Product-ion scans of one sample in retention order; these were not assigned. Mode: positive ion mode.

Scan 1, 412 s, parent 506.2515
**intense, >50%** 105.069 489.228
**moderate, 10-50%** 106.075 119.047 249.113 250.117 369.172 490.226
**faint, <10%** 81.032 103.055 111.048 113.058 126.067 129.050 137.056 159.075 168.042 194.090 196.111 221.079 229.098 231.108 234.118 293.098 321.145 371.744 383.154 491.222

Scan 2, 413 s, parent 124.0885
**intense, >50%** 124.087
**faint, <10%** 115.965

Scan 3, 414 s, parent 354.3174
**intense, >50%** 331.302
**moderate, 10-50%** 117.073 313.290 332.305 354.316
**faint, <10%** 93.033 95.016 107.054 115.052 131.090 149.099 202.975 205.039 235.241 237.157 239.154 244.123 253.079 267.254 296.295 297.146 314.300 315.286 333.303 339.317 349.316 349.370 350.317

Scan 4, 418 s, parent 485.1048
**intense, >50%** 228.045 375.165 431.236
**moderate, 10-50%** 193.092 222.962 225.060 227.056 263.035 300.083 318.850 339.134 341.118 376.173 424.020 424.984 429.263 441.892 446.240 483.255

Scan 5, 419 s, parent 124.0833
**intense, >50%** 124.087
**moderate, 10-50%** 123.095 124.036
**faint, <10%** 123.120 124.151

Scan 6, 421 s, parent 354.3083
**intense, >50%** 331.302
**moderate, 10-50%** 313.288 332.305
**faint, <10%** 85.046 87.026 93.041 95.015 97.101 98.050 117.075 125.128 129.089 131.086 139.156 153.165 203.182 212.252 216.871 223.089 271.203 314.289 317.221 317.950 331.834 333.188 333.305 349.300 350.308

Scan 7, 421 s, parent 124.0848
**intense, >50%** 124.087
**faint, <10%** 108.049

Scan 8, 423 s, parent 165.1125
**intense, >50%** 165.116
**moderate, 10-50%** 124.090 125.064

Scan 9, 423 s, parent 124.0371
**intense, >50%** 124.087
**moderate, 10-50%** 124.039
**faint, <10%** 123.091

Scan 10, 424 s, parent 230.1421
**intense, >50%** 182.964 188.073

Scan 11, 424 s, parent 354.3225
**intense, >50%** 331.303
**moderate, 10-50%** 313.289 332.306 333.292 349.318 350.309
**faint, <10%** 95.013 97.098 107.053 117.073 131.091 132.092 135.083 139.147 146.103 147.081 163.105 207.975 208.221 211.043 214.065 232.218 271.235 295.275 296.278 314.295 331.821 348.333

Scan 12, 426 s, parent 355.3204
**intense, >50%** 331.300
**moderate, 10-50%** 229.954 313.294 332.303 333.299 349.308 355.319
**faint, <10%** 79.023 95.015 99.060 102.043 113.074 127.094 131.091 161.098 198.195 201.987 211.038 242.995 269.134 285.268 295.231 295.281 314.286 326.360 338.335 349.790 353.276

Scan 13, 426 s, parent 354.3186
**intense, >50%** 331.304 332.312 354.319
**moderate, 10-50%** 87.029 113.079 117.072 129.108 131.094 163.111 187.160 189.168 211.046 244.927 253.282 255.228 313.291 333.304
**faint, <10%** 148.090 149.094 157.103 168.039 169.140 183.116 265.216 303.274 314.294 337.080 350.322

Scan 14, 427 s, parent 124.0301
**intense, >50%** 124.087
**moderate, 10-50%** 124.034
**faint, <10%** 122.963 123.047 123.089

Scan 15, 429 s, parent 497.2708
**intense, >50%** 168.038
**moderate, 10-50%** 101.069 165.926 167.075 169.040 191.180 216.910 219.030 235.054 241.072 283.180 421.908 433.253 480.384
**faint, <10%** 175.140 178.111 284.177 291.108 353.264 354.257 373.096 385.213 442.226 461.095 465.110 494.216

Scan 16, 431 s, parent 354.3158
**intense, >50%** 331.305 354.320
**moderate, 10-50%** 117.072 313.292 332.308 349.311
**faint, <10%** 77.003 89.040 95.012 97.044 99.060 122.071 139.141 147.078 211.040 212.040 221.091 231.118 237.131 246.229 275.252 295.280 311.272 314.287 333.283 333.316 338.337 350.304

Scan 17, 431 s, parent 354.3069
**intense, >50%** 331.304
**moderate, 10-50%** 131.090 313.297 332.308
**faint, <10%** 99.058 119.080 121.072 132.088 141.108 149.100 168.035 188.986 211.046 237.222 241.129 245.227 253.237 261.227 295.279 297.186 311.160 313.177 334.307 349.178 349.314 350.329

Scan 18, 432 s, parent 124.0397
**intense, >50%** 124.036
**moderate, 10-50%** 82.028

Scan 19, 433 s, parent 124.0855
**intense, >50%** 124.087
**faint, <10%** 107.063

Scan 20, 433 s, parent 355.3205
**intense, >50%** 331.303
**moderate, 10-50%** 313.295 332.299 333.315 355.322
**faint, <10%** 75.026 102.036 103.053 107.049 111.115 114.085 117.073 121.069 131.082 135.081 151.152 153.166 169.201 207.987 233.202 268.976 303.270 314.292 330.280 334.314 337.220 349.316 353.267

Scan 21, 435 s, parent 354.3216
**intense, >50%** 331.303 354.319
**moderate, 10-50%** 313.288 332.306
**faint, <10%** 85.049 93.032 95.017 97.040 99.061 101.046 117.074 131.085 142.111 147.086 148.087 193.081 224.886 229.195 230.144 237.201 277.109 295.161 314.293 319.002 333.294 349.314 350.313 352.279

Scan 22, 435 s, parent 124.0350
**intense, >50%** 124.036
**moderate, 10-50%** 97.029

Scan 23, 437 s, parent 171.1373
**intense, >50%** 171.139
**faint, <10%** 171.058

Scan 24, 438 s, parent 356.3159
**intense, >50%** 331.302
**moderate, 10-50%** 95.017 313.290 332.302 333.313 354.321
**faint, <10%** 79.024 95.086 100.067 115.061 118.068 127.095 150.100 153.097 159.118 168.035 212.036 263.249 294.289 295.275 297.060 314.301 321.076 332.880 338.297 349.310 350.324 356.317

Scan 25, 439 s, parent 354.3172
**intense, >50%** 331.303 354.320
**moderate, 10-50%** 95.016 313.292 332.305
**faint, <10%** 111.116 117.072 125.032 139.076 140.071 146.108 147.083 153.092 187.152 195.210 201.165 275.263 279.771 285.259 295.273 310.305 314.292 315.128 329.291 333.310 341.078 349.318 350.318

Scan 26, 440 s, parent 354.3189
**intense, >50%** 331.301 354.319
**moderate, 10-50%** 147.082 313.292 332.305 349.314
**faint, <10%** 79.021 95.015 97.048 97.099 100.063 117.074 127.093 127.147 131.089 148.081 163.111 230.134 234.999 245.222 254.139 261.215 293.265 295.277 297.129 314.299 333.315 334.317

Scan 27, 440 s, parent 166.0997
**intense, >50%** 166.097
**moderate, 10-50%** 124.086
**faint, <10%** 125.089 126.069

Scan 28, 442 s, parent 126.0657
**intense, >50%** 126.068
**moderate, 10-50%** 84.042 116.979

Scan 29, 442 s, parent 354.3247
**intense, >50%** 331.302
**moderate, 10-50%** 95.016 332.308
**faint, <10%** 85.050 97.046 101.045 103.059 107.050 113.077 125.139 132.091 145.099 148.087 155.124 161.102 183.154 199.975 205.163 207.003 225.079 246.195 261.222 286.265 307.067 313.292 315.295 333.305 349.312

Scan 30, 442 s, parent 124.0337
**intense, >50%** 124.036
**moderate, 10-50%** 116.975

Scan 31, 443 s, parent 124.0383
**intense, >50%** 124.087
**moderate, 10-50%** 124.037
**faint, <10%** 123.090 124.250

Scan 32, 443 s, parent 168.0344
**intense, >50%** 168.037
**moderate, 10-50%** 124.081 151.095 152.013

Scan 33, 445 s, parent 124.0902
**intense, >50%** 124.086
**moderate, 10-50%** 124.037
**faint, <10%** 123.090 124.504

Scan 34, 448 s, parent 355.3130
**intense, >50%** 331.303
**moderate, 10-50%** 313.292 332.301
**faint, <10%** 77.008 99.060 107.055 111.059 113.080 117.071 118.074 131.088 141.109 147.082 149.098 161.097 165.158 248.213 253.286 254.285 296.789 301.270 314.271 314.298 321.283 333.309 349.311 350.329 353.253

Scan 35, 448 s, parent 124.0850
**intense, >50%** 124.088
**faint, <10%** 83.064 115.963

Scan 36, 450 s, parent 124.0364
**intense, >50%** 124.086
**moderate, 10-50%** 123.088 124.036

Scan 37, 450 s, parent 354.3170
**intense, >50%** 331.303 354.320
**moderate, 10-50%** 117.076 131.088 313.285 332.312 349.317
**faint, <10%** 75.029 85.051 107.052 113.080 147.085 151.087 165.944 181.121 182.196 230.149 231.214 251.269 254.958 295.291 314.286 316.211 333.306 336.299 350.327

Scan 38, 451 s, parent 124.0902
**intense, >50%** 124.088
**moderate, 10-50%** 124.036
**faint, <10%** 123.094

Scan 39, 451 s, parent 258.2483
**intense, >50%** 81.074 109.095 125.091 201.171 233.905 256.271

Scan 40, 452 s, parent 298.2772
**intense, >50%** 257.247
**moderate, 10-50%** 95.087 211.955 239.237 258.252
**faint, <10%** 97.107 103.081 141.163 173.149 211.097 237.825 238.026 240.084 240.246 241.240 255.127 275.269 280.024 283.170 296.151

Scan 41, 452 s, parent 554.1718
**intense, >50%** 223.060 371.101
**moderate, 10-50%** 223.865 224.059 225.044 248.986 281.050 284.044 297.083 298.083 299.058 349.186 355.067 372.100 373.097 519.125 551.617
**faint, <10%** 149.039 165.112 197.080 241.074 268.977 285.010 305.018 443.341 455.376 489.401 552.483

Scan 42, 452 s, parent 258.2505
**intense, >50%** 258.248
**moderate, 10-50%** 89.058 99.078 103.078 117.091 125.093 130.087 140.114 177.149 190.087 191.179 219.097 237.217 239.234

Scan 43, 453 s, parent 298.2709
**intense, >50%** 257.246
**moderate, 10-50%** 198.051 221.235 257.203 258.252 275.256 276.257 279.976 296.225 298.269
**faint, <10%** 117.088 181.153 196.183 220.180 239.237 257.120 281.256

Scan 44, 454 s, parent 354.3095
**intense, >50%** 331.301
**moderate, 10-50%** 313.290 332.306
**faint, <10%** 80.947 93.036 95.020 99.061 107.052 111.061 113.074 121.066 131.091 147.087 167.170 181.197 211.045 219.168 232.125 271.247 295.286 314.291 315.288 315.986 329.295 333.303 336.298 349.312 350.310

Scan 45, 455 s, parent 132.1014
**intense, >50%** 132.100
**moderate, 10-50%** 86.100 88.013 102.947 115.965

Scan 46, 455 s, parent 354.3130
**intense, >50%** 331.304
**moderate, 10-50%** 99.061 117.074 313.291 332.308
**faint, <10%** 77.004 89.044 95.018 97.051 107.056 113.028 113.077 131.089 135.080 139.157 147.081 159.117 203.152 207.210 219.171 253.286 289.258 314.297 330.289 333.306 349.285 349.324 350.315

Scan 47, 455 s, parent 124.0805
**intense, >50%** 124.087
**moderate, 10-50%** 124.036
**faint, <10%** 123.078 123.115

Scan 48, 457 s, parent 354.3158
**intense, >50%** 331.300 354.317
**moderate, 10-50%** 99.062 117.074 313.298 332.301 350.315
**faint, <10%** 95.016 97.098 100.067 106.038 107.051 121.062 127.089 139.156 176.040 183.060 215.179 231.206 233.025 251.285 284.915 309.895 314.302 326.289 333.309 334.305 336.319

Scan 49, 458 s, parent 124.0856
**intense, >50%** 124.086
**faint, <10%** 107.061

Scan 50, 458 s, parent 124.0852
**intense, >50%** 124.086
**moderate, 10-50%** 123.093
**faint, <10%** 124.037

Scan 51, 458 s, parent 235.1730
**intense, >50%** 86.096
**moderate, 10-50%** 188.003 211.972

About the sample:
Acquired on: maXis
Study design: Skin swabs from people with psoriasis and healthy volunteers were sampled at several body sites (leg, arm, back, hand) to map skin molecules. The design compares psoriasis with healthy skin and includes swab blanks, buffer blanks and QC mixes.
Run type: blank
Title: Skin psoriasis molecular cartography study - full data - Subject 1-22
